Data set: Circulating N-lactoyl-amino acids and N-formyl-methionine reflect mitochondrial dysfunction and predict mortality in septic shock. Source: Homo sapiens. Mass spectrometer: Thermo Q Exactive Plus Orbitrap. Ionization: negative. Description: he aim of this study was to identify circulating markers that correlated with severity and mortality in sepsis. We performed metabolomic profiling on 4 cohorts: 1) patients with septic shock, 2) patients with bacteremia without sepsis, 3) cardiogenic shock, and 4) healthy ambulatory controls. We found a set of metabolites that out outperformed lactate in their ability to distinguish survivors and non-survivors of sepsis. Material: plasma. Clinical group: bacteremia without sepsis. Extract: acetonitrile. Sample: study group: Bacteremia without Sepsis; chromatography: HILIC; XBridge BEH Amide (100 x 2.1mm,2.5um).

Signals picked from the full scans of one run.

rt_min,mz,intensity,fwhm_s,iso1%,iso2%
3.72,128.010,1.1e5,8,-,-
3.72,99.045,1.0e5,5,-,-
3.72,156.030,1.0e5,7,-,-
3.72,114.056,9.9e4,12,-,-
3.72,121.044,9.3e4,7,-,-
3.72,156.067,9.0e4,20,-,-
3.72,347.047,8.8e4,5,-,-
3.72,123.048,8.6e4,13,-,-
3.72,133.061,8.5e4,10,-,-
3.72,241.087,8.1e4,16,-,-
3.72,309.055,7.9e4,5,-,-
3.72,694.667,7.7e4,7,-,-
3.72,171.066,7.1e4,22,-,-
3.72,138.020,6.8e4,20,-,-
3.72,134.036,4.6e4,20,-,-
3.72,170.046,4.3e4,9,-,-
3.72,143.046,4.0e4,12,-,-
3.72,241.217,3.8e4,21,-,-
3.72,120.038,3.5e4,16,-,-
3.72,154.026,3.5e4,12,-,-
3.74,221.111,8.5e5,5,-,-
3.74,314.056,8.3e5,6,29,-
3.74,105.053,7.6e5,5,-,-
3.74,129.036,6.3e5,5,-,-
3.74,207.014,4.8e5,8,-,-
3.74,283.264,4.0e5,18,18,-
3.74,281.249,3.3e5,16,21,-
3.74,79.957,3.2e5,5,-,-
3.74,195.033,2.7e5,5,-,-
3.74,180.034,2.5e5,5,-,-
3.74,93.997,2.5e5,4,-,-
3.74,249.061,2.5e5,8,-,-
3.74,100.004,2.3e5,11,-,-
3.74,85.030,2.3e5,7,-,-
3.74,251.021,2.1e5,8,-,-
3.74,186.114,1.7e5,5,-,-
3.74,128.040,1.5e5,5,-,-
3.74,183.139,1.4e5,5,-,-
3.74,145.014,1.4e5,6,-,-
3.74,92.975,1.3e5,21,-,-
3.74,137.024,1.2e5,18,-,-
3.74,253.083,1.2e5,5,-,-
3.74,275.095,1.2e5,6,-,-
3.74,210.033,1.2e5,6,-,-
3.74,112.040,1.2e5,18,-,-
3.74,231.050,1.1e5,5,-,-
3.74,248.064,1.1e5,12,-,-
3.74,189.004,1.1e5,6,-,-
3.74,202.109,1.1e5,5,-,-
3.74,122.025,1.1e5,44,-,-
3.74,143.071,1.1e5,55,-,-
3.74,110.025,1.0e5,17,-,-
3.74,290.644,9.8e4,6,-,-
3.74,453.042,9.7e4,4,-,-
3.74,159.030,9.4e4,14,-,-
3.74,269.212,8.6e4,21,-,-
3.74,91.051,8.5e4,25,-,-
3.74,185.082,7.4e4,16,-,-
3.74,253.218,6.8e4,21,-,-
3.74,123.020,6.4e4,21,-,-
3.74,187.061,5.8e4,16,-,-
3.74,297.243,5.3e4,20,-,-
3.74,220.887,5.0e4,45,-,-
3.74,100.041,4.9e4,10,-,-
3.74,124.040,4.9e4,27,-,-
3.74,303.233,4.8e4,16,-,-
3.74,155.046,4.6e4,22,-,-
3.74,185.118,4.3e4,21,-,-
3.74,102.038,4.2e4,31,-,-
3.74,126.056,3.8e4,16,-,-
3.76,305.055,2.2e5,7,-,-
3.76,284.991,2.1e5,8,-,-
3.76,158.046,2.0e5,5,-,-
3.76,328.998,1.7e5,10,-,-
3.76,250.024,1.1e5,8,-,-
3.76,629.119,1.1e5,5,-,-
3.76,206.017,9.6e4,10,-,-
3.76,328.002,6.9e4,10,-,-
3.76,395.128,6.3e4,7,-,-
3.76,201.058,6.2e4,5,-,-
3.78,500.279,2.7e5,10,31,-
3.78,128.047,2.0e5,7,-,-
3.78,253.145,1.8e5,11,-,-
3.78,479.229,1.6e5,10,-,-
3.78,243.160,1.2e5,7,-,-
3.78,406.976,1.2e5,7,-,-
3.78,125.900,9.9e4,13,-,-
3.78,239.040,9.6e4,5,-,-
3.78,118.041,9.3e4,27,-,-
3.78,93.035,7.0e4,10,-,-
3.78,278.938,6.3e4,21,-,-
3.78,136.052,5.5e4,15,-,-
3.78,356.915,4.8e4,11,-,-
3.78,126.020,4.2e4,30,-,-
3.80,233.084,4.5e5,6,10,-
3.80,345.156,2.0e5,6,-,-
3.80,217.108,1.8e5,5,-,-
3.80,267.045,1.4e5,10,-,-
3.80,325.165,1.3e5,7,-,-
3.80,232.088,1.1e5,6,-,-
3.80,289.189,9.6e4,6,-,-
3.80,143.131,9.2e4,5,-,-
3.80,327.162,8.9e4,6,-,-
3.80,137.987,8.8e4,9,-,-
3.80,171.103,7.7e4,40,-,-
3.80,297.027,7.1e4,9,-,-
3.80,187.121,7.0e4,5,-,-
3.80,130.087,5.9e4,14,-,-
3.80,462.287,5.7e4,13,-,-
3.80,300.968,4.9e4,10,-,-
3.80,136.040,4.4e4,33,-,-
3.80,380.906,4.0e4,5,-,-
3.82,224.028,4.4e5,9,-,-
3.82,312.909,2.5e5,9,27,42
3.82,158.939,2.0e5,9,-,-
3.82,303.002,1.5e5,12,-,-
3.82,242.044,1.4e5,9,-,-
3.82,329.088,1.4e5,5,-,-
3.82,197.046,1.2e5,12,-,-
3.82,236.103,1.1e5,6,-,-
3.82,624.041,8.6e4,5,-,-
3.82,204.088,8.4e4,6,-,-
3.82,168.050,8.3e4,10,-,-
3.82,266.061,8.1e4,9,-,-
3.82,536.135,7.8e4,6,-,-
3.82,226.024,7.3e4,7,-,-
3.82,323.134,7.0e4,8,-,-
3.82,227.021,6.1e4,6,-,-
3.82,92.931,5.7e4,9,-,-
3.82,105.038,4.7e4,32,-,-
3.82,94.928,4.3e4,6,-,-
3.82,156.912,4.1e4,18,-,-
3.84,100.023,8.7e5,6,-,-
3.84,144.012,4.7e5,5,-,-
3.84,160.936,4.5e5,5,-,-
3.84,210.932,3.7e5,9,-,-
3.84,597.365,1.7e5,6,-,-
3.84,181.072,1.6e5,7,-,-
3.84,144.103,1.4e5,10,-,-
3.84,234.931,1.2e5,12,-,-
3.84,117.929,1.2e5,15,-,-
3.84,262.039,1.2e5,5,-,-
3.84,159.939,1.2e5,5,-,-
3.84,229.119,1.2e5,6,-,-
3.84,121.051,9.8e4,9,-,-
3.84,158.871,9.2e4,12,-,-
3.84,209.934,8.1e4,10,-,-
3.84,271.886,7.7e4,6,-,-
3.84,220.061,7.6e4,7,-,-
3.84,273.882,7.1e4,8,-,-
3.84,138.890,6.8e4,8,-,-
3.84,87.020,6.7e4,19,-,-
3.84,311.912,6.3e4,11,-,-
3.84,259.113,4.8e4,6,-,-
3.84,94.005,3.4e4,14,-,-
3.86,135.895,8.2e5,7,5,34
3.86,315.042,8.0e5,9,10,-
3.86,336.073,6.4e5,5,-,-
3.86,252.942,5.7e5,11,-,-
3.86,220.971,4.6e5,11,-,-
3.86,132.900,3.8e5,9,-,-
3.86,195.053,3.2e5,5,-,-
3.86,345.165,3.2e5,5,-,-
3.86,298.043,2.8e5,6,-,-
3.86,174.964,2.7e5,12,-,-
3.86,254.939,2.7e5,11,-,-
3.86,238.913,2.1e5,5,-,-
3.86,267.073,2.0e5,6,-,-
3.86,193.035,1.9e5,5,-,-
3.86,222.968,1.7e5,11,-,-
3.86,343.995,1.7e5,9,-,-
3.86,195.906,1.6e5,11,-,-
3.86,246.992,1.5e5,6,-,-
3.86,251.945,1.4e5,11,-,-
3.86,500.087,1.3e5,5,-,-
3.86,303.050,1.1e5,5,-,-
3.86,332.077,1.0e5,5,-,-
3.86,221.034,1.0e5,9,-,-
3.86,253.942,9.9e4,42,-,-
3.86,267.124,8.9e4,5,-,-
3.86,316.890,8.8e4,11,-,-
3.86,170.829,8.1e4,7,-,-
3.86,192.911,7.9e4,10,-,-
3.86,160.868,7.7e4,15,-,-
3.86,156.043,7.7e4,5,-,-
3.86,342.078,5.6e4,6,-,-
3.86,114.935,5.3e4,18,-,-
3.86,280.938,5.1e4,10,-,-
3.86,324.944,4.5e4,9,-,-
3.86,112.896,4.5e4,13,-,-
3.86,177.041,4.3e4,14,-,-
3.86,122.036,3.4e4,15,-,-
3.88,152.884,8.4e5,10,-,-
3.88,201.027,5.5e5,8,-,-
3.88,229.048,5.3e5,6,-,-
3.88,213.017,5.0e5,7,-,-
3.88,276.978,4.7e5,8,-,-
3.88,225.113,4.2e5,4,-,-
3.88,308.078,4.0e5,5,-,-
3.88,98.967,3.9e5,19,-,-
3.88,158.021,3.6e5,10,-,-
3.88,219.037,3.4e5,7,-,-
3.88,115.015,2.9e5,12,-,-
3.88,154.881,2.9e5,10,-,-
3.88,157.027,2.3e5,7,-,-
3.88,235.068,2.0e5,7,-,-
3.88,231.045,2.0e5,6,-,-
3.88,159.845,1.8e5,11,-,-
3.88,278.975,1.8e5,8,-,-
3.88,161.842,1.7e5,10,-,-
3.88,253.093,1.6e5,8,-,-
3.88,215.015,1.6e5,10,-,-
3.88,200.986,1.4e5,9,-,-
3.88,147.047,1.3e5,9,-,-
3.88,157.037,1.1e5,8,-,-
3.88,275.982,1.1e5,8,-,-
3.88,186.077,1.1e5,8,-,-
3.88,153.869,9.7e4,6,-,-
3.88,159.024,9.5e4,9,-,-
3.88,176.961,9.3e4,12,-,-
3.88,168.858,9.0e4,10,-,-
3.88,128.999,8.5e4,6,-,-
3.88,165.838,8.2e4,10,-,-
3.88,163.840,8.1e4,10,-,-
3.88,175.025,8.1e4,9,-,-
3.88,173.057,7.7e4,10,-,-
3.88,237.066,7.0e4,6,-,-
3.88,275.036,6.9e4,12,-,-
3.88,99.009,6.8e4,14,-,-
3.88,173.968,6.4e4,10,-,-
3.88,294.994,6.2e4,7,-,-
3.88,155.866,5.9e4,6,-,-
3.88,476.183,5.8e4,6,-,-
3.88,231.028,5.7e4,10,-,-
3.88,130.996,5.7e4,6,-,-
3.88,398.104,5.7e4,11,-,-
3.88,271.041,5.4e4,5,-,-
3.88,273.092,4.9e4,9,-,-
3.88,237.003,4.8e4,9,-,-
3.88,301.052,4.3e4,10,-,-
3.88,227.104,4.2e4,6,-,-
3.88,114.031,4.0e4,10,-,-
3.91,87.045,8.2e5,6,-,-
3.91,403.067,7.8e5,5,-,-
3.91,251.129,7.5e5,6,16,-
3.91,330.919,6.0e5,9,26,42
3.91,210.842,6.0e5,10,-,-
3.91,266.804,5.5e5,9,-,-
3.91,270.798,5.3e5,10,-,-
3.91,241.145,4.6e5,4,-,-
3.91,199.038,4.6e5,5,-,-
3.91,208.845,4.3e5,9,-,-
3.91,173.004,3.3e5,6,-,-
3.91,212.840,2.9e5,10,-,-
3.91,227.129,2.8e5,4,-,-
3.91,284.775,2.6e5,9,-,-
3.91,130.957,2.0e5,8,-,-
3.91,286.772,1.7e5,10,-,-
3.91,272.795,1.7e5,10,-,-
3.91,525.271,1.6e5,5,-,-
3.91,201.035,1.5e5,6,-,-
3.91,282.778,1.5e5,10,-,-
3.91,157.123,1.2e5,113,-,-
3.91,226.816,1.1e5,10,-,-
3.91,386.716,1.1e5,9,-,-
3.91,229.089,1.1e5,5,-,-
3.91,175.001,1.1e5,6,-,-
3.91,330.754,9.7e4,8,-,-
3.91,224.819,9.2e4,10,-,-
3.91,344.731,9.1e4,8,-,-
3.91,269.051,8.3e4,6,-,-
3.91,329.153,8.0e4,6,-,-
3.91,166.861,7.9e4,10,-,-
3.91,277.978,7.6e4,6,-,-
3.91,214.837,7.0e4,9,-,-
3.91,402.689,6.8e4,8,-,-
3.91,132.954,6.7e4,9,-,-
3.91,400.692,6.5e4,6,-,-
3.91,173.829,6.3e4,13,-,-
3.91,388.713,5.8e4,9,-,-
3.91,460.648,4.6e4,8,-,-
3.91,300.749,4.6e4,6,-,-
3.91,458.651,4.6e4,6,-,-
3.91,346.728,4.4e4,8,-,-
3.91,446.671,4.3e4,6,-,-
3.91,502.633,4.3e4,8,-,-
3.91,221.053,4.2e4,10,-,-
3.91,516.609,3.4e4,6,-,-
3.91,355.104,3.1e4,5,-,-
3.93,229.145,7.8e5,5,-,-
3.93,201.054,6.2e5,8,6,35
3.93,169.834,4.0e5,14,-,-
3.93,197.808,3.7e5,14,-,-
3.93,195.811,3.1e5,11,-,-
3.93,326.760,2.6e5,9,-,-
3.93,328.757,2.2e5,9,-,-
3.93,171.832,1.9e5,15,-,-
3.93,199.805,1.9e5,14,-,-
3.93,329.923,1.6e5,9,-,-
3.93,293.176,1.4e5,14,-,-
3.93,324.763,1.3e5,9,-,-
3.93,384.719,1.2e5,8,-,-
3.93,325.081,1.2e5,8,-,-
3.93,342.734,1.1e5,9,-,-
3.93,226.060,7.5e4,5,-,-
3.93,211.047,7.0e4,6,-,-
3.93,288.769,6.8e4,10,-,-
3.93,444.674,6.8e4,8,-,-
3.93,340.737,6.8e4,6,-,-
3.93,442.677,6.5e4,8,-,-
3.93,201.802,4.7e4,11,-,-
3.93,500.636,3.8e4,5,-,-
3.93,242.985,3.8e4,9,-,-
3.93,196.843,3.4e4,11,-,-
3.95,160.062,2.9e5,5,-,-
3.95,236.953,5.3e4,13,-,-
3.95,213.880,3.5e4,8,-,-
3.97,143.035,1.5e5,5,-,-
3.97,172.098,8.6e4,5,-,-
3.97,212.887,4.1e4,5,-,-
3.99,131.071,5.3e5,5,-,-
3.99,99.007,1.3e5,10,-,-
3.99,175.098,1.0e5,6,-,-
3.99,74.962,8.4e4,8,-,-
3.99,132.921,7.5e4,5,-,-
3.99,259.130,6.7e4,6,-,-
3.99,232.976,5.3e4,5,-,-
3.99,134.918,5.3e4,5,-,-
3.99,76.959,4.0e4,5,-,-
4.01,91.030,2.2e5,18,-,-
4.01,234.976,1.1e5,14,-,-
4.01,179.038,9.3e4,17,-,-
4.01,142.910,7.6e4,11,-,-
4.01,181.009,5.3e4,5,-,-
4.01,172.958,4.6e4,8,-,-
4.03,119.947,4.1e5,25,-,-
4.03,121.944,1.4e5,21,-,-
4.03,250.982,1.1e5,5,-,-
4.03,209.013,1.1e5,5,-,-
4.03,127.001,1.0e5,13,-,-
4.03,116.934,5.4e4,15,-,-
4.03,236.971,5.0e4,9,-,-
4.05,155.010,8.5e5,5,9,-
4.05,111.020,8.2e5,5,-,-
4.05,243.018,7.5e5,5,-,-
4.05,239.059,7.0e5,5,-,-
4.05,121.029,6.0e5,6,-,-
4.05,116.051,5.8e5,6,-,-
4.05,319.000,5.0e5,7,-,-
4.05,327.109,4.8e5,6,-,-
4.05,323.081,3.7e5,5,-,-
4.05,84.951,3.2e5,46,-,-
4.05,320.997,3.2e5,7,-,-
4.05,241.057,2.4e5,5,-,-
4.05,443.156,2.1e5,8,-,-
4.05,378.956,2.1e5,6,-,-
4.05,376.959,2.0e5,9,-,-
4.05,182.032,1.7e5,13,-,-
4.05,489.110,1.6e5,5,-,-
4.05,539.250,1.5e5,5,-,-
4.05,142.066,1.1e5,5,-,-
4.05,84.029,3.9e4,13,-,-
4.05,148.040,3.4e4,16,-,-
4.07,429.154,6.2e5,5,27,-
4.07,487.113,5.4e5,6,-,-
4.07,285.086,5.3e5,9,-,-
4.07,277.015,4.0e5,9,-,-
4.07,303.012,2.9e5,7,-,-
4.07,147.030,2.8e5,13,-,-
4.07,262.986,2.3e5,10,-,-
4.07,370.999,2.0e5,7,-,-
4.07,204.080,1.8e5,6,-,-
4.07,547.069,1.4e5,6,-,-
4.07,305.009,1.3e5,12,-,-
4.07,288.060,1.3e5,5,-,-
4.07,343.044,1.2e5,9,-,-
4.07,378.242,9.2e4,21,-,-
4.07,227.023,8.3e4,16,-,-
4.09,367.151,8.1e5,6,-,-
4.09,335.115,5.6e5,7,-,-
4.09,257.035,4.9e5,5,-,-
4.09,291.996,3.9e5,14,-,-
4.09,270.975,2.5e5,7,-,-
4.09,402.124,1.9e5,9,-,-
4.09,371.105,1.8e5,11,-,-
4.09,84.009,1.7e5,15,-,-
4.09,238.055,1.5e5,14,-,-
4.09,277.074,1.5e5,8,-,-
4.09,114.936,1.4e5,18,-,-
4.09,280.083,1.3e5,7,-,-
4.09,279.088,9.7e4,7,-,-
4.09,334.974,9.5e4,9,-,-
4.09,125.900,9.1e4,20,-,-
4.11,74.024,6.6e5,5,-,-
4.11,179.056,6.5e5,6,-,-
4.11,93.039,5.6e5,6,-,-
4.11,356.070,5.3e5,8,-,-
4.11,221.012,5.0e5,6,-,-
4.11,71.014,4.5e5,8,-,-
4.11,427.161,4.3e5,6,-,-
